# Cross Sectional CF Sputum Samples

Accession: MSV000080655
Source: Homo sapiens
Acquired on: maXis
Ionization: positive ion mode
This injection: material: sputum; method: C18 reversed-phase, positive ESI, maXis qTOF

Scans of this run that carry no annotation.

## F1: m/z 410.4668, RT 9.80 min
80.9252 9
103.9866 8
104.0333 10
130.0542 9
133.0826 9
157.0860 12
186.2087 16
189.0381 12
217.0759 11
259.1927 11
289.2848 8
357.1885 9
383.2677 9
410.4648 100

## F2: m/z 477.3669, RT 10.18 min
134.9885 99
154.0560 72
158.9531 97
160.0252 80
162.0385 71
167.0290 81
176.0295 72
184.8750 72
226.9366 93
251.0518 75
272.1338 77
333.1742 77
338.1384 90
475.3292 100

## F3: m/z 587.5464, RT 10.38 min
89.0412 6
127.0831 5
134.0052 6
161.0831 5
183.1316 5
238.0022 6
242.8330 5
247.2045 5
252.8754 6
412.8387 5
441.2893 5
456.0931 6
483.3368 5
587.5424 100

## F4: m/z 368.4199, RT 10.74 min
98.0777 16
107.9531 13
159.1134 10
171.0585 16
185.8834 14
189.0491 15
206.0796 11
213.1078 12
240.0985 11
275.2316 11
282.2980 10
313.1632 11
313.2969 10
368.4192 100

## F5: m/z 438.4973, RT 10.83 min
80.9267 15
133.0661 14
158.9473 13
162.9819 12
164.9892 14
172.9822 13
174.0008 12
176.0581 15
197.0529 13
240.9948 17
251.1355 13
256.2238 13
323.3257 12
438.5002 100

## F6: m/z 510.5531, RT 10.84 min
133.0705 14
134.9857 27
151.9943 15
172.0604 19
216.9118 42
217.0722 16
254.2641 26
285.2808 15
285.9662 16
299.1208 15
343.2112 16
475.2488 15
508.5411 50
510.5544 100

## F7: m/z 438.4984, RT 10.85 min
103.9977 7
116.0183 7
132.9815 7
166.9924 7
167.0515 8
176.0526 11
186.2111 13
224.8711 7
228.2554 7
389.1648 7
393.4013 8
400.1806 7
404.2752 8
438.4993 100

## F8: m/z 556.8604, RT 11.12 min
82.9247 48
107.9469 53
119.9859 48
168.0195 50
176.0528 60
203.1278 44
216.9143 64
226.9435 100
367.2182 50
396.9826 51
443.1191 48
486.8877 52
495.5662 53
496.5858 50

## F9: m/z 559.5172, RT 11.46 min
90.9592 23
128.9412 10
133.0713 11
134.0055 11
157.1285 11
176.0584 15
177.1019 14
189.0082 11
205.0422 12
226.9441 27
251.0201 11
495.6651 11
557.4325 16
559.5117 100

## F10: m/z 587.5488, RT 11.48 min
101.0497 22
134.0042 17
158.9556 19
176.0492 24
190.9978 15
216.9140 30
226.9524 18
259.0907 17
270.9741 16
285.8163 16
300.2993 17
458.6828 16
513.6168 15
587.5488 100

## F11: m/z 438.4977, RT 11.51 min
50.9645 11
85.0812 11
86.0866 9
103.9915 21
134.9931 19
141.1390 11
224.8595 9
240.8752 11
242.2718 20
261.1519 11
267.1583 9
419.1678 10
436.1870 10
438.4996 100

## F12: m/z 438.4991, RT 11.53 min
80.9287 11
90.9576 12
132.9702 11
149.1138 10
176.0482 12
177.0646 13
199.9750 14
203.0369 10
209.1127 10
214.2506 16
301.2019 12
430.1874 11
436.9178 13
438.4973 100

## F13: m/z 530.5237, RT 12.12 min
82.9263 19
103.9855 17
122.9217 17
134.0029 14
158.9489 23
190.0094 26
200.9441 17
226.9444 65
239.9779 18
259.0419 13
260.9494 16
289.1592 18
354.9822 14
530.5205 100

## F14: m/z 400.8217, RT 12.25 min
134.9979 19
166.0821 19
181.0848 18
184.1960 26
205.0365 26
222.1552 22
241.0298 20
269.1006 25
278.1119 20
295.1403 22
299.0981 24
399.2033 33
399.2703 34
399.3061 100

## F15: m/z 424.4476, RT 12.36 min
82.9228 11
103.9907 12
104.9865 15
116.0892 12
144.1280 17
162.0369 13
176.0470 12
180.9733 13
200.1910 33
201.2074 14
229.7782 11
256.2545 21
257.0878 11
424.4476 100

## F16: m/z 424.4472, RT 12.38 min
88.0551 12
90.9728 11
95.0687 12
162.0391 21
162.9606 16
162.9875 20
176.0603 12
184.8748 13
195.9583 11
200.1871 23
200.2141 14
284.2914 13
411.2041 11
424.4460 100

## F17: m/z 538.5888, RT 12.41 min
130.1471 11
216.9101 21
254.2807 13
264.2593 11
268.2887 14
281.2872 13
282.2726 19
282.3032 35
283.2787 12
286.3021 13
299.3002 13
520.5899 22
536.5773 24
538.5906 100

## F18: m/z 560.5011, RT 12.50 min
80.9305 23
90.9574 22
134.9908 23
144.9841 25
162.0888 19
162.9822 30
188.0825 22
215.1265 20
226.9391 23
255.0072 22
349.2119 19
410.4145 22
515.3218 19
560.5065 100

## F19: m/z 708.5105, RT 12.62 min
73.8787 16
175.1229 16
216.9095 72
226.9391 25
298.9635 23
495.2684 16
496.2574 30
551.3268 60
552.3292 17
607.3840 92
608.3967 38
663.4540 100
664.4541 42
665.4550 30

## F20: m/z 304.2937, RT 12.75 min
58.9864 15
70.9416 19
80.0291 26
81.0326 12
90.9141 12
91.0350 32
107.0317 12
132.0641 13
172.0742 12
178.0822 13
212.2555 15
228.1089 15
302.1658 13
304.2935 100

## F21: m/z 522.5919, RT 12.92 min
124.0753 5
130.9150 5
132.9727 5
147.9969 6
148.9271 5
152.9622 5
176.0530 5
190.0070 6
206.8852 11
216.9106 5
270.2707 13
519.0912 5
520.5861 10
522.5956 100

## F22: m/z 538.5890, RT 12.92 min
128.9366 11
134.9884 12
165.8387 11
175.0231 11
206.8938 11
216.9269 14
250.9727 12
281.2871 28
282.2763 34
282.3041 31
521.5912 15
536.5735 19
536.6102 29
538.5909 100

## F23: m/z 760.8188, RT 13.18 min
90.9594 15
107.9487 12
122.1316 14
184.0606 100
184.1010 14
185.0686 16
216.9157 21
218.9133 11
226.9447 20
227.9528 11
337.9507 12
352.8967 22
354.8819 19
368.8877 11

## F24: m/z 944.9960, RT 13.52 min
86.0751 69
112.0945 49
129.0515 42
215.1321 52
229.1425 48
257.1097 43
261.1259 43
268.9449 53
405.0152 46
501.2561 70
618.9012 54
805.2167 75
889.8226 41
945.0098 100
